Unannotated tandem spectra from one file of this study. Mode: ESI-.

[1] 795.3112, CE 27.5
Mass  int
73.029  360
99.926  1150
116.929  10000
117.019  750
117.929  600

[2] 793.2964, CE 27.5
Mass  int
73.029  440
99.926  1160
116.929  10000
117.019  700
117.929  670

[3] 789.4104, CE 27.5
Mass  int
61.988  500
71.014  880
78.986  870
79.957  1830
80.965  10000
85.030  360
87.009  360
94.981  2321
106.981  380
122.976  500
125.024  360
134.976  820
148.992  740
152.986  830
164.986  1899
225.007  2371
789.410  8940

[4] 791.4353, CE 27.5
Mass  int
61.988  6421
78.959  1940
116.928  1790
178.225  1560
207.917  1700
209.118  10000
215.111  1780
242.085  1630
277.217  8721
313.926  1620
447.319  1940

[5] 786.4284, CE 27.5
Mass  int
61.988  10000
80.965  1300
94.981  330
116.929  1710
117.929  470
183.139  1220
225.007  360
277.217  1830
723.433  2820
724.436  820

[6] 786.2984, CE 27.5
Mass  int
59.014  1190
61.988  3550
107.014  330
151.003  1281
163.004  350
178.998  730
227.035  370
243.029  1250
255.030  3030
256.033  330
271.025  6421
272.030  850
300.027  10000
301.034  3799
302.039  360
723.302  9048
724.305  2280
786.296  690

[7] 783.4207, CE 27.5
Mass  int
71.014  870
78.986  720
79.957  1400
80.965  8550
85.030  330
87.009  330
94.981  1760
101.024  270
106.981  310
122.976  440
125.025  390
134.976  610
148.991  700
152.987  660
164.986  1479
206.997  290
225.007  2500
483.154  260
739.396  460
783.419  10000

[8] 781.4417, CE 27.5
Mass  int
61.988  350
71.014  960
78.959  340
78.986  680
79.957  1660
80.965  10000
85.030  410
87.009  340
94.981  2529
99.926  440
101.024  390
106.981  420
122.976  400
125.024  380
134.976  480
148.992  840
152.986  520
164.986  1560
206.997  390
225.008  2529
781.437  9888

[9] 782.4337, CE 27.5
Mass  int
61.988  10000
80.965  440

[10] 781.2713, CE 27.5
Mass  int
61.988  360
134.037  600
146.037  5640
149.061  440
161.061  1770
164.048  3770
179.071  10000
180.075  630
353.139  590

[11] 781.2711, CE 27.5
Mass  int
88.988  1510
134.037  540
146.037  5850
147.040  360
161.061  1550
164.048  3870
179.071  10000
180.075  530
353.139  520

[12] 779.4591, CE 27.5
Mass  int
59.014  1930
61.988  390
71.014  370
80.965  400
101.024  310
195.139  1020
205.123  1030
223.134  10000
224.137  750
235.081  360
253.093  1060
277.217  8418
278.221  980
459.222  1190

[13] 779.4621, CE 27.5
Mass  int
96.960  6489
265.148  10000
266.151  830

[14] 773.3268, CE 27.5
Mass  int
61.988  370
78.959  1560
79.957  360
96.960  10000
96.969  1880

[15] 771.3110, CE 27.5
Mass  int
73.029  340
99.926  1040
116.929  10000
117.019  660
117.929  520

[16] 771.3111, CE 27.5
Mass  int
99.926  1080
116.929  10000
117.019  460
117.929  550

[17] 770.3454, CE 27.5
Mass  int
61.988  10000

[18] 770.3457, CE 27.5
Mass  int
61.988  10000

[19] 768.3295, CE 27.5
Mass  int
61.988  10000

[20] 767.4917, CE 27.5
Mass  int
59.014  320
60.993  1500
88.988  10000

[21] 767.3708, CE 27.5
Mass  int
60.993  1820
88.004  430
88.988  10000
89.024  1210
239.129  330

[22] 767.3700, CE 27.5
Mass  int
60.993  1880
88.988  10000
89.024  730

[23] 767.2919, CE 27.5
Mass  int
59.014  540
61.988  530
71.014  390
75.009  340
149.025  330
151.040  650
161.024  3081
164.048  380
176.048  1820
179.035  4800
179.070  540
191.071  720
194.058  4700
209.082  10000
209.117  380
210.085  690
291.197  510
309.207  1090
353.139  350
397.135  570
415.146  450

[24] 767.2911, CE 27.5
Mass  int
61.988  1770
149.024  340
151.040  700
161.024  2920
176.048  1730
179.035  4490
191.071  660
194.058  4670
209.082  10000
210.085  690
353.139  390

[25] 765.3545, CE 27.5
Mass  int
60.993  1770
88.004  310
88.988  10000
89.024  1450

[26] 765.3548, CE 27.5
Mass  int
60.993  1591
61.988  640
88.988  10000
89.024  850

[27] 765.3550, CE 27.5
Mass  int
60.993  1790
88.988  10000
89.024  1190

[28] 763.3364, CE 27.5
Mass  int
99.926  1210
116.929  10000
117.929  610

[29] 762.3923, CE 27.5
Mass  int
61.988  10000

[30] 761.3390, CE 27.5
Mass  int
61.988  1060
109.030  970
133.029  410
135.045  720
147.045  1370
148.053  630
149.061  2469
161.025  490
161.061  1030
175.040  1470
176.047  550
189.056  1920
191.071  950
203.071  440
217.050  1880
219.030  790
235.061  1160
237.040  950
279.051  1060
295.082  1490
339.072  10000
340.075  1010

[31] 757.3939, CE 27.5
Mass  int
59.014  1550
61.988  10000
63.883  920
78.959  5669
116.928  1060
126.137  960
149.061  2020
152.996  3889
225.113  1820
260.170  1070
277.218  2170
407.181  980

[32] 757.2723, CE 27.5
Mass  int
59.014  1639
61.988  2871
71.014  380
239.119  1030
241.098  6768
242.101  600
256.122  3701
257.126  370
300.111  810
315.135  10000
316.138  1040
397.140  630
669.383  330
713.376  420

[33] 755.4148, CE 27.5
Mass  int
54.914  1801
59.014  2571
61.988  10000
78.959  5781
197.119  2610
199.133  5029
223.133  2480
224.989  2020
232.834  2159
277.217  6538
283.082  2250
293.213  2981
400.455  2120
499.566  2180

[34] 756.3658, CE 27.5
Mass  int
61.988  10000

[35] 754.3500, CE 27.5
Mass  int
61.988  10000

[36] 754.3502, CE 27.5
Mass  int
61.988  10000

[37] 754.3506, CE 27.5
Mass  int
61.988  10000

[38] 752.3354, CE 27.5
Mass  int
59.014  1281
61.988  10000
293.212  320

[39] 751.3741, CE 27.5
Mass  int
72.993  370
75.009  10000
397.135  620

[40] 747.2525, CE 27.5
Mass  int
59.014  10000
61.988  430
473.181  430
512.133  970
526.150  1300
527.153  640
601.198  400
614.202  8618
615.205  2610
646.191  1530
647.200  470
687.232  800
747.253  6201

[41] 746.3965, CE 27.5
Mass  int
61.988  10000

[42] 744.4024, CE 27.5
Mass  int
61.988  10000

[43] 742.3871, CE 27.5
Mass  int
61.988  10000
88.988  400
201.113  450
209.118  760
277.217  570
278.221  370

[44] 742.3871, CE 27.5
Mass  int
61.988  10000
209.119  350
277.217  620
278.220  410

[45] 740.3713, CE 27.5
Mass  int
61.988  10000

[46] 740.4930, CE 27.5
Mass  int
61.988  10000

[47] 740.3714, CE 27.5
Mass  int
61.988  10000

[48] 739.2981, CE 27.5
Mass  int
59.014  3269
61.988  1220
88.988  420
107.014  360
151.004  910
178.999  640
209.118  1851
226.027  540
227.034  570
243.030  2140
253.093  370
254.022  630
255.030  1910
271.025  10000
272.029  1030
279.234  700
293.213  1379
299.020  880
300.028  8481
301.035  3831
302.040  400
739.297  9072

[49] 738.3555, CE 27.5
Mass  int
61.988  10000

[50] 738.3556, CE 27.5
Mass  int
61.988  10000

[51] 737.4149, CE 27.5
Mass  int
71.014  740
78.959  360
78.986  620
79.957  1020
80.965  6851
85.030  290
87.009  250
94.981  1720
97.030  210
106.981  310
122.976  570
125.024  220
134.976  480
148.991  580
152.986  500
164.986  1160
206.996  250
225.007  1610
277.217  510
279.233  770
453.143  310
737.414  10000

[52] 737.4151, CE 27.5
Mass  int
71.014  860
78.986  650
79.957  1440
80.965  8032
85.029  290
87.009  260
94.981  1810
101.024  250
106.981  370
122.976  430
125.024  380
134.976  500
148.992  560
152.986  730
164.986  1331
206.996  320
225.007  2080
453.145  370
737.415  10000

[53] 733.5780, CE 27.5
Mass  int
59.014  630
80.965  900
277.217  10000
278.220  1000
455.353  3350
456.357  690

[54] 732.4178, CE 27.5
Mass  int
61.988  10000

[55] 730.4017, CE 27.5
Mass  int
61.988  10000

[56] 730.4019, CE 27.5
Mass  int
61.988  10000

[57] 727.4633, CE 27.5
Mass  int
59.014  350
61.988  2140
71.014  480
78.959  1000
101.025  420
165.128  650
183.139  5078
227.128  400
253.093  530
281.248  10000
282.252  780
295.226  400
727.469  6348

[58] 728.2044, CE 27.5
Mass  int
59.014  430
61.988  10000
166.027  990
166.050  480
181.051  1331
184.062  800
417.155  3040
418.159  420

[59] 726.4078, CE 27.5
Mass  int
61.988  10000

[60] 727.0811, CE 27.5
Mass  int
99.926  1170
116.929  10000
117.929  560
135.045  790
179.035  1170
300.028  710
609.146  1150

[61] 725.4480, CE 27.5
Mass  int
59.014  10000
61.988  370
277.217  3950
278.220  540
291.233  560

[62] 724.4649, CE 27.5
Mass  int
61.988  10000
78.959  600
171.102  420
255.233  340

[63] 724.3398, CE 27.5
Mass  int
59.014  330
61.988  10000

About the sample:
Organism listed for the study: Pterocarpus macrocarpus
Mass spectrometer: Q Exactive
Study: Reference metabolome of Pterocarpus macrocarpus, several tissues, redundant spectra removed
